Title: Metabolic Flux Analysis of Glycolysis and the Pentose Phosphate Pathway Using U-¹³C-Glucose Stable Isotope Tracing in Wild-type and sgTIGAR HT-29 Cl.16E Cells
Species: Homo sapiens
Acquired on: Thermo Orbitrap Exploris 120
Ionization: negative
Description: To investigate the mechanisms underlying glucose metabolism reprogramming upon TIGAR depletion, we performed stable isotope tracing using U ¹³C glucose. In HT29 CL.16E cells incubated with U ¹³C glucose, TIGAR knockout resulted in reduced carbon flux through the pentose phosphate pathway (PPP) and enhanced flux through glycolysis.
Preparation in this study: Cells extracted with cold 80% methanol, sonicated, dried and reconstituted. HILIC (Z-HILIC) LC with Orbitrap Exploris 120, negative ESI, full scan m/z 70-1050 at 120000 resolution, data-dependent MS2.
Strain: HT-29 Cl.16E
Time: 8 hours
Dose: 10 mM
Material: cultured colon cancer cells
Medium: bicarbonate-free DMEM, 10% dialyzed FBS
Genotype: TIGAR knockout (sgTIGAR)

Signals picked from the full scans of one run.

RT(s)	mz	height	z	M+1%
412	409.0151	2.5e5	-	-
412	133.0143	1.1e6	-	-
412	738.0130	2.0e5	1	37
412	637.0379	1.9e5	-	-
412	732.9954	1.9e5	-	-
412	96.9696	2.8e5	-	-
413	194.9058	1.6e6	-	-
413	143.9915	3.3e5	-	-
413	272.8832	2.4e5	-	-
413	116.9286	7.3e5	-	-
417	116.9725	2.2e5	-	-
418	305.0231	3.2e5	-	-
418	282.9577	2.1e5	-	-
418	387.0262	2.2e5	-	-
419	143.9915	6.3e5	-	-
419	168.9894	3.0e5	-	-
422	168.9894	3.2e5	-	-
423	231.0630	2.5e5	-	-
423	131.0826	1.3e6	1	6
423	255.1075	1.2e6	1	10
423	258.0820	8.0e5	1	8
423	369.1980	4.1e5	-	-
424	419.1137	2.5e5	1	14
424	337.1106	2.1e5	-	-
424	501.1168	2.1e5	1	17
425	194.9058	8.1e5	-	-
425	154.9474	3.1e5	-	-
428	141.0170	1.8e6	-	-
428	168.9894	3.4e5	-	-
431	131.0826	4.1e5	-	-
432	116.9725	2.3e5	-	-
432	168.9894	3.1e5	1	4
432	96.9696	2.0e5	-	-
434	143.9915	6.5e5	-	-
438	143.9915	7.0e5	-	-
439	223.0201	2.5e5	-	-
440	116.9725	2.5e5	-	-
441	116.9286	5.8e5	-	-
441	145.0983	2.7e5	-	-
443	116.9725	2.0e5	-	-
444	173.1044	2.2e5	-	-
448	313.1858	3.7e5	-	-
448	230.0758	9.9e5	1	8
449	227.1013	9.4e5	-	-
449	168.9894	3.7e5	-	-
449	203.0569	2.2e5	-	-
449	473.1106	1.8e5	1	19
452	141.0170	1.7e6	-	-
452	143.9915	4.4e5	-	-
454	116.9286	5.2e5	-	-
454	131.0826	2.9e5	-	-
454	116.9725	1.8e5	-	-
455	131.0826	3.1e5	-	-
456	141.0170	1.8e6	-	-
457	240.8708	1.7e5	-	-
459	119.9470	1.9e5	-	-
462	143.9915	6.5e5	-	-
462	116.9286	5.4e5	-	-
465	116.9725	2.3e5	-	-
466	116.9725	2.2e5	-	-
466	134.0472	1.8e5	-	-
468	116.9725	2.4e5	-	-
469	145.0983	3.5e5	-	-
470	143.9915	7.1e5	-	-
470	345.0155	1.9e5	-	-
470	145.0983	3.3e5	-	-
470	119.9470	2.2e5	-	-
471	194.9058	5.7e5	-	-
471	116.9286	5.2e5	-	-
472	145.0983	2.7e5	-	-
474	116.9725	2.6e5	-	-
475	119.9470	2.5e5	-	-
475	328.9843	3.0e5	1	11
477	116.9725	2.6e5	-	-
478	410.9874	3.4e5	-	-
478	116.9286	5.5e5	-	-
479	143.9915	7.7e5	-	-
480	116.9725	2.5e5	-	-
480	134.8947	1.9e5	-	-
480	85.0043	2.3e5	-	-
482	116.9725	2.4e5	-	-
482	116.9286	5.4e5	-	-
483	119.9470	2.6e5	-	-
484	116.9725	2.6e5	-	-
486	119.9470	2.7e5	-	-
488	119.9470	2.7e5	-	-
489	116.9725	2.5e5	-	-
489	119.9470	2.8e5	-	-
491	134.8947	1.7e5	-	-
491	116.9725	2.3e5	-	-
494	116.9725	2.5e5	-	-
495	134.8947	1.9e5	-	-
496	168.9894	4.2e5	-	-
497	116.9286	5.2e5	-	-
497	116.9725	2.4e5	-	-
500	116.9725	2.4e5	-	-
500	194.9058	4.1e5	-	-
501	119.9470	3.1e5	-	-
502	168.9894	4.7e5	-	-
502	119.9470	3.1e5	-	-
504	134.8947	1.9e5	-	-
504	119.9470	3.5e5	-	-
504	116.9725	2.5e5	-	-
505	141.0170	1.8e6	-	-
506	143.9915	6.0e5	-	-
507	116.9725	2.5e5	-	-
508	168.9894	4.5e5	-	-
508	119.9470	3.4e5	-	-
508	116.9725	2.3e5	-	-
509	116.9286	5.3e5	-	-
509	143.9915	5.8e5	1	3
510	119.9470	3.5e5	-	-
512	119.9470	3.6e5	-	-
513	116.9725	2.2e5	-	-
514	168.9894	4.9e5	-	-
514	116.9725	2.0e5	-	-
515	85.0043	2.3e5	-	-
516	168.9894	4.8e5	-	-
517	141.0170	1.6e6	-	-
517	246.9812	3.7e5	1	8
518	119.9470	4.0e5	-	-
518	134.8947	2.0e5	-	-
518	141.0170	1.6e6	-	-
519	168.9894	5.0e5	-	-
519	168.9894	4.9e5	-	-
520	116.9286	5.0e5	-	-
521	119.9470	3.8e5	-	-
523	116.9725	2.0e5	-	-
523	119.9470	4.0e5	-	-
524	204.9706	1.7e5	-	-
524	168.9894	5.4e5	-	-
524	134.8947	1.9e5	-	-
524	141.0170	1.6e6	-	-
524	119.9470	4.3e5	-	-
526	119.9470	4.2e5	-	-
527	134.8947	1.9e5	-	-
528	141.0170	1.5e6	-	-
528	168.9894	5.5e5	-	-
529	116.9286	5.1e5	-	-
529	168.9894	5.3e5	-	-
530	331.9589	2.4e5	-	-
530	119.9470	4.2e5	-	-
531	168.9894	5.7e5	-	-
531	134.8947	1.9e5	-	-
532	141.0170	1.5e6	-	-
532	116.9286	5.4e5	-	-
534	119.9470	4.5e5	-	-
534	134.8946	2.2e5	-	-
534	116.9725	1.7e5	-	-
535	168.9894	5.8e5	-	-
535	119.9470	4.4e5	-	-
535	134.8947	2.1e5	-	-
536	141.0170	1.5e6	-	-
536	134.8947	2.3e5	-	-
537	119.9470	4.6e5	-	-
537	112.0517	4.4e5	-	-
537	168.9894	5.6e5	-	-
537	116.9286	5.4e5	-	-
537	143.9914	2.7e5	-	-
538	168.9894	5.9e5	-	-
538	134.8947	1.9e5	-	-
539	143.9915	2.8e5	-	-
539	85.0043	2.3e5	-	-
539	116.9286	5.2e5	-	-
541	168.9894	6.0e5	-	-
541	119.9470	4.6e5	-	-
543	168.9893	6.0e5	-	-
544	119.9470	5.1e5	-	-
544	85.0043	2.2e5	-	-
545	143.9914	2.5e5	-	-
547	168.9894	5.8e5	-	-
547	73.0295	2.0e5	-	-
548	116.9286	5.2e5	-	-
549	85.0043	1.8e5	-	-
549	168.9894	6.2e5	-	-
549	134.8947	2.3e5	-	-
550	119.9470	5.1e5	-	-
550	143.9915	2.5e5	-	-
550	121.9441	1.9e5	-	-
550	141.0170	1.4e6	-	-
551	116.9286	5.5e5	-	-
551	119.9470	4.9e5	-	-
552	143.9915	2.5e5	-	-
553	121.9441	1.7e5	-	-
553	116.9286	5.7e5	-	-
555	143.9914	2.6e5	-	-
555	172.9579	2.3e5	-	-
555	119.9470	5.0e5	-	-
556	168.9894	6.3e5	-	-
556	143.9914	2.6e5	-	-
558	384.9715	5.2e5	-	-
559	168.9894	6.3e5	-	-
559	119.9470	4.8e5	-	-
559	134.8947	2.1e5	-	-
559	94.9806	1.8e5	-	-
560	116.9286	5.3e5	-	-
560	209.1547	3.0e5	-	-
560	73.0295	2.3e5	-	-
560	281.2486	2.7e5	-	-
561	119.9470	4.7e5	-	-
